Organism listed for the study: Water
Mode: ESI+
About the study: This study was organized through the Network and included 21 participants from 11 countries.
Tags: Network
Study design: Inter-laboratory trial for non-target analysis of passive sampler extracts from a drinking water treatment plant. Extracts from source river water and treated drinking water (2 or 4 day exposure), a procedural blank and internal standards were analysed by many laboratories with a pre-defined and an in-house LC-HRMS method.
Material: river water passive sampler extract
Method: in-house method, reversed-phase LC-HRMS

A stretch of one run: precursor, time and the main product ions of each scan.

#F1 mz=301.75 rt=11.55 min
> 70.063,0.172
> 86.060,0.178
> 97.077,0.220
> 107.084,0.174
> 114.052,0.186
> 123.077,0.204
> 132.063,0.320
> 133.067,0.225
> 151.106,0.323
> 151.111,0.479
> 154.096,1.000
> 160.059,0.185
> 209.098,0.178
> 209.104,0.227
> 210.104,0.264
> 296.192,0.450
> 296.197,0.585
> 297.206,0.218

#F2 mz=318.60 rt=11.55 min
> 95.049,0.104
> 136.059,0.213
> 136.063,0.122
> 145.086,0.107
> 150.074,1.000
> 150.081,0.539
> 151.080,0.164
> 174.073,0.232
> 174.077,0.289
> 174.088,0.110
> 300.180,0.178
> 300.188,0.110
> 303.133,0.187
> 303.141,0.228
> 303.150,0.153
> 316.149,0.128
> 316.154,0.096
> 316.174,0.094

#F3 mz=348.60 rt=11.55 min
> 120.054,0.079
> 166.069,0.135
> 166.077,0.098
> 190.071,0.660
> 191.073,0.095
> 192.085,0.121
> 205.067,0.256
> 208.084,0.119
> 216.086,0.074
> 248.110,0.075
> 316.179,0.204
> 332.119,0.091
> 332.173,0.091
> 334.187,1.000
> 335.166,0.602
> 336.174,0.095
> 340.121,0.150
> 343.170,0.085

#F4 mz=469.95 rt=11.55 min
> 140.107,0.092
> 334.182,1.000
> 335.179,0.112
> 335.184,0.111
> 335.189,0.186
> 335.197,0.149
> 407.084,0.089
> 434.149,0.109
> 435.176,0.091
> 436.146,0.086
> 440.157,0.141
> 443.128,0.104
> 445.217,0.096
> 459.222,0.085
> 460.194,0.086
> 461.158,0.095
> 465.186,0.084
> 467.186,0.085

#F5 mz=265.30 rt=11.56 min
> 185.099,0.122
> 185.102,0.168
> 185.106,0.145
> 193.073,0.126
> 198.077,0.143
> 204.945,0.124
> 209.106,0.149
> 213.096,0.441
> 213.102,0.750
> 214.105,0.265
> 242.101,0.166
> 242.106,0.168
> 242.110,0.154
> 257.125,1.000
> 257.129,0.942
> 258.125,0.243
> 258.139,0.128
> 263.141,0.122

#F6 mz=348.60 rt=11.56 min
> 120.056,0.206
> 120.059,0.206
> 166.069,0.157
> 190.067,0.509
> 190.071,0.895
> 205.071,0.579
> 208.084,0.156
> 316.174,0.196
> 316.179,0.187
> 334.190,1.000
> 334.195,0.600
> 334.203,0.239
> 335.166,0.424
> 335.184,0.321
> 335.191,0.287
> 335.197,0.267
> 340.126,0.244
> 340.134,0.248

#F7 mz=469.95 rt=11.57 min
> 190.069,0.037
> 190.073,0.041
> 316.174,0.036
> 316.179,0.044
> 334.185,0.965
> 334.190,1.000
> 335.191,0.180
> 335.197,0.139
> 434.181,0.035
> 437.143,0.034
> 438.171,0.038
> 439.198,0.046
> 441.162,0.041
> 444.137,0.034
> 445.102,0.032
> 449.198,0.035
> 456.194,0.038
> 462.144,0.033

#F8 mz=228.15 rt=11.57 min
> 70.063,0.497
> 77.036,0.630
> 77.040,0.453
> 79.054,0.679
> 91.052,0.739
> 93.069,0.538
> 107.046,1.000
> 111.040,0.471
> 124.073,0.443
> 125.060,0.636
> 136.060,0.716
> 136.063,0.731
> 153.054,0.960
> 153.059,0.503
> 170.055,0.600
> 197.069,0.548
> 213.098,0.460
> 213.102,0.478

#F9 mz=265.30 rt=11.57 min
> 107.084,0.136
> 185.102,0.147
> 185.108,0.122
> 210.108,0.125
> 213.098,0.547
> 213.104,0.470
> 213.112,0.184
> 214.101,0.138
> 214.105,0.156
> 214.107,0.156
> 227.115,0.143
> 242.101,0.197
> 242.108,0.158
> 257.127,1.000
> 257.138,0.241
> 258.121,0.161
> 258.130,0.222
> 259.141,0.127

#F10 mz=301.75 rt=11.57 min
> 132.063,0.263
> 132.068,0.126
> 133.065,0.108
> 154.092,0.157
> 160.057,0.126
> 209.100,0.468
> 210.102,0.122
> 276.193,0.136
> 295.191,0.121
> 296.183,0.211
> 296.192,0.476
> 296.200,1.000
> 296.204,0.618
> 296.212,0.279
> 297.194,0.154
> 297.198,0.176
> 297.203,0.277
> 297.208,0.183

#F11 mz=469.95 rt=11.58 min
> 190.071,0.036
> 316.176,0.034
> 334.187,1.000
> 334.208,0.046
> 335.189,0.161
> 335.194,0.164

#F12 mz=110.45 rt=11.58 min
> 51.023,0.062
> 55.934,1.000
> 56.941,0.247
> 57.934,0.226
> 58.064,0.627
> 59.072,0.205
> 59.075,0.067
> 59.929,0.080
> 62.928,0.067
> 65.037,0.160
> 71.927,0.101
> 71.930,0.063
> 72.937,0.447
> 77.037,0.122
> 79.053,0.073
> 80.048,0.120
> 81.937,0.748
> 91.052,0.063

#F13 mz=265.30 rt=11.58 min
> 185.106,0.163
> 193.069,0.302
> 193.077,0.212
> 194.075,0.219
> 213.089,0.153
> 213.094,0.240
> 213.102,0.658
> 214.101,0.179
> 214.105,0.152
> 214.109,0.156
> 227.117,0.159
> 242.099,0.145
> 242.104,0.229
> 256.173,0.164
> 257.116,0.183
> 257.127,1.000
> 258.127,0.195
> 258.132,0.250

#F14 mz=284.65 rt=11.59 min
> 56.048,0.139
> 74.057,0.109
> 86.056,0.137
> 86.059,0.153
> 88.038,0.123
> 89.057,0.076
> 114.053,0.184
> 114.056,0.137
> 132.065,1.000
> 132.071,0.160
> 134.097,0.093
> 146.056,0.101
> 160.059,0.644
> 160.062,0.532
> 161.060,0.077
> 190.098,0.082
> 282.215,0.080
> 282.224,0.075

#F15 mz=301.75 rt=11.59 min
> 58.063,0.166
> 114.053,0.207
> 121.062,0.147
> 132.063,0.418
> 133.064,0.179
> 133.067,0.258
> 160.059,0.164
> 161.060,0.153
> 209.100,0.392
> 209.110,0.165
> 296.195,0.599
> 296.202,1.000
> 296.209,0.483
> 296.214,0.201
> 297.194,0.151
> 297.198,0.229
> 297.203,0.310
> 297.208,0.236

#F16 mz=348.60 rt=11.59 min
> 121.061,0.246
> 190.069,0.483
> 190.075,0.292
> 205.069,0.641
> 205.075,0.394
> 205.095,0.238
> 313.131,0.270
> 333.141,0.241
> 334.179,0.402
> 334.185,0.539
> 335.158,0.457
> 335.163,1.000
> 335.194,0.304
> 340.124,0.389
> 340.137,0.292
> 340.142,0.243
> 344.146,0.258
> 344.151,0.283

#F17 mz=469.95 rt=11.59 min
> 190.069,0.034
> 316.174,0.032
> 334.187,1.000
> 334.208,0.051
> 335.173,0.036
> 335.184,0.164
> 335.191,0.210
> 335.202,0.081
> 335.209,0.037
> 336.195,0.038
> 435.141,0.038
> 441.106,0.032
> 441.145,0.032
> 441.174,0.030
> 448.181,0.034
> 460.200,0.031

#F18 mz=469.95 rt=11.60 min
> 334.172,0.197
> 334.187,1.000
> 334.200,0.196
> 335.179,0.097
> 335.189,0.209
> 335.197,0.075
> 367.799,0.059
> 434.175,0.057
> 442.157,0.059
> 444.172,0.063
> 451.209,0.061
> 453.189,0.062
> 454.184,0.074
> 456.161,0.058
> 459.186,0.074
> 459.195,0.076
> 465.143,0.059
> 467.189,0.063

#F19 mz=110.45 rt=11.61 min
> 55.934,1.000
> 56.941,0.196
> 57.933,0.162
> 58.064,0.868
> 59.072,0.237
> 59.930,0.092
> 60.986,0.061
> 62.928,0.079
> 65.038,0.298
> 67.934,0.064
> 71.929,0.078
> 72.936,0.975
> 77.037,0.098
> 79.053,0.065
> 80.048,0.102
> 81.937,0.574
> 93.031,0.078
> 106.063,0.064

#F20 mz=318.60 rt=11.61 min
> 70.063,0.143
> 89.055,0.144
> 116.106,0.387
> 150.074,0.234
> 150.079,0.166
> 164.870,0.149
> 174.084,0.147
> 204.100,0.133
> 216.102,0.182
> 293.185,1.000
> 293.197,0.225
> 294.183,0.162
> 303.136,0.235
> 303.143,0.381
> 310.149,0.136
> 313.118,0.139
> 316.134,0.173
> 316.152,0.142

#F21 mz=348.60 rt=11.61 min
> 121.062,0.500
> 166.120,0.195
> 178.082,0.173
> 215.111,0.177
> 215.121,0.171
> 257.089,0.226
> 269.123,0.167
> 286.155,0.206
> 297.126,0.184
> 330.168,0.178
> 332.194,0.187
> 332.206,0.303
> 333.141,0.305
> 334.177,0.199
> 335.166,1.000
> 336.166,0.214
> 336.172,0.221
> 346.176,0.220

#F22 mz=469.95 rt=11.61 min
> 334.180,0.889
> 334.187,1.000
> 335.184,0.235
> 438.086,0.248
> 440.146,0.201
> 441.145,0.253
> 444.160,0.248
> 445.155,0.254
> 448.170,0.202
> 449.139,0.214
> 451.165,0.252
> 452.152,0.205
> 454.193,0.229
> 456.122,0.252
> 456.185,0.211
> 459.140,0.208
> 462.184,0.229
> 462.193,0.266

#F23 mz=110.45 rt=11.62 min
> 53.038,0.076
> 55.053,0.077
> 55.934,1.000
> 56.941,0.243
> 57.934,0.197
> 58.064,0.989
> 59.072,0.234
> 59.930,0.079
> 65.038,0.316
> 71.926,0.096
> 72.936,0.959
> 77.037,0.118
> 80.046,0.071
> 80.048,0.094
> 80.051,0.096
> 81.937,0.775
> 93.031,0.075
> 93.034,0.075

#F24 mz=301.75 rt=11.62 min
> 58.064,0.205
> 72.080,0.230
> 114.088,0.196
> 116.105,0.488
> 116.108,0.490
> 132.065,0.374
> 132.068,0.241
> 150.076,1.000
> 174.086,0.211
> 174.090,0.225
> 204.100,0.329
> 216.098,0.239
> 216.102,0.207
> 293.175,0.489
> 293.180,0.898
> 293.190,0.941
> 300.154,0.189
> 300.161,0.196

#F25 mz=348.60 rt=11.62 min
> 121.062,0.288
> 121.065,0.230
> 331.127,0.178
> 332.204,0.177
> 332.209,0.245
> 335.150,0.186
> 335.161,0.900
> 335.166,1.000
> 336.159,0.170
> 336.166,0.182
> 336.177,0.217
> 344.157,0.162
> 344.162,0.192
> 345.147,0.159
> 346.144,0.160
> 346.157,0.162
> 346.162,0.158
> 346.168,0.190

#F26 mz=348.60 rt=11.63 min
> 121.061,0.203
> 121.064,0.165
> 121.067,0.175
> 330.142,0.200
> 332.204,0.203
> 334.162,0.166
> 335.104,0.192
> 335.156,0.620
> 335.168,1.000
> 336.166,0.229
> 336.174,0.225
> 336.182,0.166
> 341.155,0.220
> 342.144,0.191
> 345.137,0.176
> 346.149,0.158
> 346.165,0.167
> 346.170,0.161

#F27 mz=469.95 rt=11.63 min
> 359.144,0.673
> 359.154,0.213
> 434.172,0.209
> 435.144,0.209
> 436.190,0.313
> 439.130,0.284
> 441.162,0.231
> 442.213,0.237
> 451.212,0.221
> 460.188,0.301
> 462.214,0.274
> 465.180,0.232
> 465.189,0.427
> 465.204,1.000
> 465.216,0.755
> 466.210,0.328
> 466.219,0.227
> 468.173,0.222

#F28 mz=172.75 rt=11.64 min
> 55.053,0.417
> 56.941,0.686
> 72.937,0.454
> 77.037,0.439
> 91.051,0.842
> 91.054,0.911
> 97.967,0.513
> 103.053,0.445
> 107.049,0.890
> 115.053,0.693
> 117.057,0.541
> 118.064,1.000
> 130.064,0.498
> 132.079,0.471
> 135.040,0.751
> 143.067,0.511
> 146.056,0.439
> 146.060,0.452

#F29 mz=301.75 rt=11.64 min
> 81.032,0.084
> 81.035,0.101
> 132.066,0.109
> 133.067,0.082
> 150.076,1.000
> 151.075,0.090
> 160.062,0.077
> 199.067,0.085
> 199.075,0.271
> 199.081,0.125
> 200.080,0.091
> 201.088,0.101
> 201.092,0.161
> 227.105,0.080
> 245.114,0.136
> 293.185,0.105
> 293.190,0.073
> 298.112,0.098

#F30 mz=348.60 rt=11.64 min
> 243.107,0.168
> 259.105,0.164
> 271.096,0.176
> 290.212,0.147
> 327.070,0.171
> 327.075,0.191
> 329.148,0.162
> 334.141,0.224
> 334.167,0.152
> 334.174,0.152
> 335.158,0.588
> 335.166,1.000
> 335.179,0.353
> 335.186,0.179
> 336.174,0.196
> 346.160,0.190
> 346.165,0.154
> 346.170,0.171

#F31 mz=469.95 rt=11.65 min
> 198.074,0.176
> 359.128,0.149
> 359.143,0.431
> 359.151,0.262
> 359.159,0.136
> 360.147,0.106
> 439.168,0.104
> 440.178,0.099
> 454.154,0.097
> 465.180,0.188
> 465.195,0.795
> 465.204,1.000
> 465.219,0.448
> 466.194,0.122
> 466.201,0.176
> 466.207,0.247
> 466.213,0.174
> 466.219,0.116

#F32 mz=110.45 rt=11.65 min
> 51.022,0.068
> 53.037,0.063
> 55.934,1.000
> 56.942,0.284
> 57.935,0.219
> 58.064,0.888
> 59.073,0.289
> 59.930,0.092
> 60.986,0.082
> 62.927,0.060
> 65.038,0.191
> 71.927,0.095
> 72.937,0.753
> 77.037,0.180
> 80.045,0.068
> 80.049,0.072
> 81.936,0.841
> 93.032,0.063

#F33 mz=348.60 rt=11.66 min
> 178.086,0.223
> 239.079,0.157
> 243.114,0.134
> 245.095,0.156
> 271.103,0.146
> 271.110,0.194
> 290.202,0.212
> 290.207,0.219
> 290.214,0.134
> 330.142,0.146
> 334.177,0.140
> 334.185,0.135
> 334.190,0.208
> 334.200,0.338
> 335.166,1.000
> 336.171,0.233
> 346.160,0.159
> 346.168,0.178

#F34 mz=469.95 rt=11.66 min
> 198.068,0.136
> 198.074,0.151
> 359.141,0.624
> 359.151,0.320
> 359.159,0.189
> 360.142,0.136
> 360.153,0.095
> 446.175,0.117
> 447.157,0.107
> 452.218,0.114
> 461.200,0.122
> 465.207,1.000
> 465.213,0.741
> 465.225,0.213
> 466.167,0.138
> 466.201,0.218
> 466.219,0.130
> 467.162,0.096

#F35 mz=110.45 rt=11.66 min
> 51.022,0.055
> 55.053,0.049
> 55.934,1.000
> 56.941,0.235
> 57.934,0.182
> 58.064,0.763
> 59.073,0.231
> 59.929,0.082
> 60.985,0.056
> 62.928,0.057
> 65.038,0.122
> 70.065,0.052
> 71.927,0.091
> 72.936,0.740
> 77.037,0.133
> 77.040,0.086
> 80.048,0.068
> 81.937,0.619

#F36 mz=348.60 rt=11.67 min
> 58.063,0.161
> 58.065,0.188
> 180.081,0.177
> 180.085,0.201
> 271.107,0.141
> 290.207,0.166
> 290.212,0.334
> 304.119,0.161
> 333.149,0.182
> 334.180,0.159
> 334.195,0.324
> 334.200,0.340
> 334.208,0.173
> 335.150,0.240
> 335.168,1.000
> 335.184,0.188
> 336.171,0.156
> 344.157,0.150

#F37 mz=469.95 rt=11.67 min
> 198.070,0.155
> 359.127,0.138
> 359.133,0.318
> 359.138,0.530
> 359.146,0.421
> 359.151,0.236
> 359.159,0.132
> 434.160,0.163
> 450.187,0.118
> 465.186,0.167
> 465.207,1.000
> 465.225,0.229
> 466.149,0.170
> 466.161,0.199
> 466.170,0.204
> 466.197,0.232
> 466.207,0.185
> 466.216,0.193

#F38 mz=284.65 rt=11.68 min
> 56.046,0.132
> 74.059,0.098
> 86.056,0.105
> 86.059,0.141
> 86.062,0.126
> 88.038,0.099
> 114.053,0.204
> 114.056,0.207
> 114.059,0.091
> 132.065,1.000
> 133.065,0.096
> 136.059,0.083
> 160.059,0.691
> 216.100,0.085
> 234.112,0.114
> 282.215,0.121
> 282.220,0.094
> 282.224,0.173

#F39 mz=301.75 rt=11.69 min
> 123.079,0.367
> 132.058,0.499
> 132.063,0.697
> 132.068,1.000
> 133.065,0.537
> 134.058,0.762
> 150.076,0.647
> 160.057,0.439
> 161.060,0.425
> 199.073,0.695
> 201.082,0.416
> 201.088,0.508
> 201.092,0.503
> 202.087,0.375
> 245.114,0.705
> 245.119,0.695
> 277.151,0.373
> 300.115,0.375

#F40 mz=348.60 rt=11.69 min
> 58.063,0.400
> 180.081,0.355
> 180.089,0.404
> 290.207,0.545
> 290.214,0.411
> 332.155,0.264
> 334.172,0.357
> 334.180,0.329
> 334.192,0.843
> 334.200,1.000
> 334.213,0.324
> 335.155,0.525
> 335.163,0.748
> 335.168,0.781
> 335.173,0.562
> 335.194,0.286
> 335.207,0.304
> 336.187,0.382

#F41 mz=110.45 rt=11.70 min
> 51.022,0.081
> 53.038,0.069
> 55.934,1.000
> 56.941,0.246
> 57.934,0.214
> 58.064,0.732
> 59.072,0.246
> 59.930,0.085
> 60.984,0.075
> 62.928,0.075
> 65.038,0.107
> 71.929,0.075
> 72.936,0.506
> 77.037,0.139
> 80.048,0.072
> 81.937,0.826
> 91.052,0.067
> 99.087,0.078

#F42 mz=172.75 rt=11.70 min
> 56.941,0.994
> 72.937,0.614
> 77.037,0.634
> 79.053,0.490
> 91.052,1.000
> 97.965,0.557
> 97.968,0.760
> 107.047,0.671
> 107.052,0.528
> 115.053,0.694
> 118.061,0.909
> 118.066,0.955
> 128.048,0.564
> 130.062,0.535
> 135.040,0.810
> 143.067,0.459
> 145.076,0.506
> 146.056,0.498

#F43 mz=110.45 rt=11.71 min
> 51.021,0.065
> 55.053,0.091
> 55.934,1.000
> 56.941,0.261
> 57.934,0.247
> 58.064,0.833
> 59.072,0.249
> 59.929,0.070
> 60.986,0.067
> 62.928,0.073
> 65.038,0.098
> 71.929,0.093
> 72.937,0.419
> 77.036,0.151
> 80.048,0.079
> 81.936,0.723
> 98.078,0.086
> 99.086,0.226

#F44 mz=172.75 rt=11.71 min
> 56.940,0.522
> 58.063,0.430
> 72.936,0.585
> 77.036,0.466
> 83.056,0.485
> 91.052,0.750
> 98.078,0.488
> 99.084,1.000
> 99.087,0.753
> 107.049,0.655
> 115.051,0.504
> 118.063,0.675
> 120.079,0.610
> 128.048,0.421
> 130.062,0.567
> 135.042,0.683
> 145.077,0.455
> 145.082,0.480

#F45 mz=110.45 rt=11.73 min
> 55.934,0.646
> 56.046,0.128
> 56.941,0.196
> 57.052,0.071
> 57.934,0.144
> 58.064,0.509
> 59.071,0.216
> 59.929,0.062
> 71.926,0.066
> 71.930,0.064
> 72.936,0.360
> 77.036,0.099
> 81.937,0.580
> 82.049,0.089
> 83.056,0.185
> 97.070,0.168
> 98.078,0.251
> 99.086,1.000

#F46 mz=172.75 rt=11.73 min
> 55.039,0.105
> 56.045,0.178
> 56.941,0.093
> 57.052,0.118
> 60.062,0.089
> 82.050,0.161
> 83.055,0.236
> 84.061,0.080
> 91.050,0.085
> 91.054,0.094
> 97.071,0.215
> 98.077,0.282
> 99.086,1.000
> 103.056,0.192
> 107.047,0.088
> 135.042,0.107
> 145.077,0.270
> 162.113,0.178

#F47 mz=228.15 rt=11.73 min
> 55.052,0.512
> 58.064,0.533
> 70.064,1.000
> 77.036,0.759
> 79.053,0.615
> 91.051,0.655
> 91.054,0.915
> 93.066,0.781
> 93.072,0.822
> 107.049,0.528
> 118.063,0.589
> 129.065,0.951
> 129.070,0.765
> 130.064,0.639
> 130.067,0.468
> 146.055,0.500
> 146.060,0.549
> 159.090,0.500

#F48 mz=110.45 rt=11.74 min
> 55.039,0.041
> 55.933,0.260
> 56.046,0.098
> 56.941,0.060
> 57.052,0.062
> 57.934,0.062
> 58.064,0.241
> 59.068,0.059
> 59.071,0.094
> 72.936,0.120
> 81.936,0.220
> 82.050,0.059
> 83.056,0.158
> 84.060,0.041
> 84.063,0.044
> 97.071,0.157
> 98.078,0.243
> 99.086,1.000

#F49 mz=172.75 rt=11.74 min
> 55.040,0.074
> 56.046,0.207
> 57.051,0.100
> 57.053,0.080
> 58.060,0.053
> 59.067,0.054
> 60.062,0.066
> 60.065,0.047
> 82.049,0.136
> 83.056,0.231
> 84.061,0.062
> 97.071,0.178
> 98.078,0.253
> 99.086,1.000
> 100.086,0.057
> 103.057,0.149
> 145.077,0.215
> 162.113,0.139

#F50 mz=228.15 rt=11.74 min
> 70.063,1.000
> 70.067,0.821
> 77.037,0.906
> 79.051,0.731
> 79.054,0.874
> 83.047,0.625
> 91.051,0.963
> 91.055,0.692
> 93.066,0.655
> 93.070,0.954
> 105.069,0.611
> 117.067,0.621
> 118.063,0.736
> 121.064,0.625
> 129.064,0.975
> 129.070,0.744
> 130.062,0.869
> 146.058,0.667

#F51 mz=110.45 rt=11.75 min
> 55.039,0.054
> 55.934,0.151
> 56.045,0.122
> 56.941,0.046
> 57.052,0.067
> 57.933,0.037
> 58.063,0.142
> 59.069,0.082
> 72.936,0.073
> 81.937,0.135
> 82.049,0.068
> 83.056,0.174
> 84.063,0.054
> 97.073,0.151
> 98.078,0.232
> 99.086,1.000
> 100.089,0.033

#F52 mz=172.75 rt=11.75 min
> 55.040,0.071
> 56.046,0.187
> 57.052,0.082
> 58.060,0.056
> 59.067,0.060
> 60.062,0.060
> 72.043,0.044
> 82.050,0.151
> 83.056,0.221
> 84.060,0.062
> 97.073,0.182
> 98.078,0.291
> 99.086,1.000
> 100.089,0.060
> 103.056,0.099
> 145.079,0.201
> 162.113,0.125

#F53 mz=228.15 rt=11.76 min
> 58.064,0.407
> 70.064,0.602
> 77.036,0.484
> 79.051,0.516
> 79.054,0.407
> 91.051,0.687
> 93.068,0.671
> 107.049,0.433
> 112.049,1.000
> 115.051,0.471
> 118.064,0.504
> 121.061,0.479
> 129.067,0.438
> 132.078,0.399
> 146.056,0.504
> 160.075,0.460
> 165.056,0.446
> 189.099,0.417

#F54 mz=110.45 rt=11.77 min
> 55.040,0.065
> 55.934,0.121
> 56.045,0.143
> 56.941,0.034
> 57.052,0.084
> 58.063,0.140
> 59.069,0.079
> 72.936,0.078
> 81.936,0.113
> 82.050,0.097
> 83.056,0.225
> 84.061,0.058
> 97.073,0.195
> 98.078,0.342
> 99.086,1.000
> 100.089,0.041

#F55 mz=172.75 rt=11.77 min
> 55.039,0.072
> 56.046,0.170
> 57.053,0.079
> 58.059,0.045
> 59.068,0.053
> 60.062,0.034
> 72.043,0.054
> 82.050,0.132
> 83.056,0.208
> 84.061,0.062
> 97.071,0.185
> 98.078,0.273
> 99.086,1.000
> 100.088,0.056
> 100.090,0.048
> 103.056,0.078
> 145.079,0.245
> 162.113,0.071

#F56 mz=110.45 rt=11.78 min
> 55.040,0.064
> 55.934,0.089
> 56.046,0.159
> 57.053,0.076
> 58.063,0.104
> 59.069,0.079
> 72.936,0.038
> 81.937,0.080
> 82.050,0.084
> 83.056,0.190
> 84.063,0.059
> 97.073,0.198
> 98.078,0.295
> 99.086,1.000
> 100.089,0.046

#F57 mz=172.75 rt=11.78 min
> 55.039,0.072
> 56.046,0.171
> 57.052,0.092
> 58.059,0.047
> 58.061,0.042
> 59.067,0.054
> 72.043,0.058
> 82.050,0.129
> 83.056,0.216
> 84.061,0.058
> 97.071,0.190
> 98.078,0.333
> 99.086,1.000
> 100.089,0.053
> 103.056,0.054
> 145.079,0.267
> 162.113,0.060

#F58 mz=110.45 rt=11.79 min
> 55.040,0.096
> 55.933,0.098
> 56.046,0.199
> 57.052,0.124
> 58.062,0.132
> 59.069,0.107
> 72.936,0.047
> 81.937,0.082
> 82.050,0.118
> 83.056,0.294
> 84.063,0.085
> 97.073,0.266
> 98.078,0.459
> 99.087,1.000
> 100.090,0.047

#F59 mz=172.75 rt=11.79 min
> 55.040,0.074
> 56.046,0.206
> 57.052,0.099
> 58.060,0.052
> 59.067,0.060
> 72.044,0.056
> 73.027,0.031
> 82.050,0.185
> 83.056,0.244
> 84.063,0.072
> 97.071,0.222
> 98.078,0.317
> 99.086,1.000
> 100.088,0.057
> 103.057,0.036
> 145.077,0.288
> 162.113,0.040

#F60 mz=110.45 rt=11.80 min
> 55.039,0.089
> 55.933,0.080
> 56.046,0.204
> 57.053,0.110
> 58.063,0.128
> 59.069,0.090
> 72.936,0.054
> 81.937,0.070
> 82.050,0.129
> 83.056,0.304
> 84.062,0.089
> 97.071,0.285
> 98.078,0.496
> 99.086,1.000
> 100.089,0.047

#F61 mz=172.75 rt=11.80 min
> 55.039,0.080
> 56.046,0.230
> 57.052,0.104
> 58.060,0.053
> 59.068,0.078
> 72.044,0.052
> 82.050,0.169
> 83.056,0.276
> 84.062,0.072
> 97.073,0.221
> 98.078,0.357
> 99.086,1.000
> 100.087,0.057
> 145.079,0.324

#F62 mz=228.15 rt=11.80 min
> 77.037,0.857
> 79.053,0.999
> 83.047,0.725
> 91.052,0.887
> 91.055,1.000
> 93.066,0.970
> 93.069,0.939
> 105.069,0.689
> 107.049,0.688
> 112.046,0.913
> 112.050,0.724
> 116.047,0.737
> 121.062,0.825
> 126.034,0.929
> 146.056,0.791
> 165.052,0.819
> 191.114,0.712
> 191.118,0.808

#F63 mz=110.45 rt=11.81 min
> 55.040,0.083
> 55.934,0.075
> 56.046,0.213
> 57.052,0.109
> 58.062,0.120
> 59.068,0.101
> 72.936,0.053
> 81.937,0.056
> 82.050,0.121
> 83.056,0.309
> 84.062,0.087
> 97.073,0.277
> 98.078,0.470
> 99.086,1.000
> 99.089,0.888
> 100.089,0.049

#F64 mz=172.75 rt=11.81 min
> 55.039,0.092
> 56.046,0.275
> 57.052,0.110
> 58.060,0.057
> 59.067,0.073
> 72.043,0.043
> 82.050,0.190
> 83.056,0.326
> 84.062,0.082
> 97.073,0.257
> 98.078,0.456
> 99.087,1.000
> 100.087,0.067
> 145.079,0.419

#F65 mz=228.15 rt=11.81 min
> 55.052,0.584
> 77.036,0.612
> 77.038,0.620
> 79.051,0.694
> 79.054,0.677
> 91.052,1.000
> 91.056,0.735
> 93.068,0.809
> 105.069,0.629
> 115.053,0.525
> 126.035,0.973
> 146.058,0.706
> 149.056,0.530
> 191.112,0.677
> 191.116,0.977
> 191.119,0.650
> 203.082,0.520
> 214.122,0.521

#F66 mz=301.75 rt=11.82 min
> 132.062,0.443
> 132.066,0.209
> 133.061,0.262
> 133.067,0.246
> 160.060,0.282
> 160.067,0.284
> 160.075,0.291
> 178.110,0.204
> 185.106,0.257
> 215.105,0.237
> 218.113,0.275
> 225.089,0.203
> 296.180,0.266
> 300.120,0.222
> 300.124,0.210
> 300.156,0.944
> 300.161,1.000
> 300.168,0.438

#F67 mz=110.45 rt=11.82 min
> 55.040,0.093
> 55.933,0.070
> 56.046,0.247
> 57.053,0.127
> 58.062,0.116
> 59.069,0.096
> 72.936,0.050
> 81.937,0.068
> 82.050,0.126
> 83.056,0.322
> 84.063,0.080
> 97.071,0.274
> 98.078,0.472
> 99.086,1.000
> 100.090,0.043

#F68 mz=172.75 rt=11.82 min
> 55.040,0.103
> 56.046,0.285
> 57.052,0.133
> 58.059,0.073
> 59.067,0.095
> 72.043,0.031
> 82.050,0.224
> 83.056,0.339
> 84.063,0.087
> 97.071,0.272
> 98.078,0.443
> 99.087,1.000
> 100.089,0.070
> 145.079,0.427

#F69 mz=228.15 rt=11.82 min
> 55.053,0.539
> 77.036,0.759
> 79.053,0.750
> 91.051,0.886
> 91.054,1.000
> 93.068,0.589
> 105.068,0.586
> 107.047,0.488
> 111.041,0.483
> 115.054,0.506
> 121.062,0.505
> 121.065,0.481
> 126.035,0.987
> 136.073,0.513
> 144.080,0.492
> 146.056,0.551
> 191.114,0.604
> 191.120,0.592

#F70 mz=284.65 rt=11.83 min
> 74.059,0.093
> 86.059,0.137
> 114.052,0.190
> 129.065,0.097
> 130.061,0.107
> 132.062,1.000
> 132.065,0.932
> 134.096,0.093
> 147.090,0.355
> 160.059,0.680
> 185.105,0.097
> 185.112,0.098
> 186.090,0.165
> 279.099,0.114
> 281.141,0.174
> 281.145,0.226
> 281.152,0.240
> 282.222,0.103

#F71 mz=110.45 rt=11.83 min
> 55.040,0.088
> 55.933,0.065
> 56.046,0.208
> 57.052,0.109
> 58.062,0.110
> 59.069,0.089
> 72.936,0.042
> 81.936,0.060
> 82.050,0.112
> 83.056,0.329
> 84.061,0.071
> 97.071,0.273
> 98.078,0.449
> 99.086,1.000
> 100.089,0.037

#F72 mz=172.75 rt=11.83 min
> 55.040,0.089
> 56.046,0.240
> 57.052,0.111
> 58.060,0.075
> 59.068,0.072
> 82.050,0.206
> 83.056,0.305
> 84.063,0.093
> 97.071,0.250
> 98.078,0.407
> 99.087,1.000
> 100.089,0.061
> 145.079,0.379

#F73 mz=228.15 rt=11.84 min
> 70.062,0.337
> 77.037,0.616
> 79.051,0.585
> 91.054,0.831
> 93.069,0.813
> 105.068,0.470
> 107.049,0.445
> 115.053,0.384
> 117.070,0.334
> 118.063,0.388
> 119.047,0.339
> 121.061,0.392
> 126.034,0.987
> 126.037,1.000
> 132.078,0.331
> 136.075,0.356
> 144.078,0.341
> 146.056,0.496

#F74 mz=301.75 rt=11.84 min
> 132.060,0.118
> 132.063,0.130
> 132.068,0.159
> 160.059,0.151
> 161.057,0.101
> 199.071,0.139
> 199.077,0.102
> 215.105,0.153
> 215.109,0.120
> 225.091,0.134
> 229.104,0.096
> 230.117,0.098
> 243.101,0.100
> 279.099,0.109
> 300.144,0.371
> 300.154,1.000
> 300.159,0.910
> 300.173,0.145
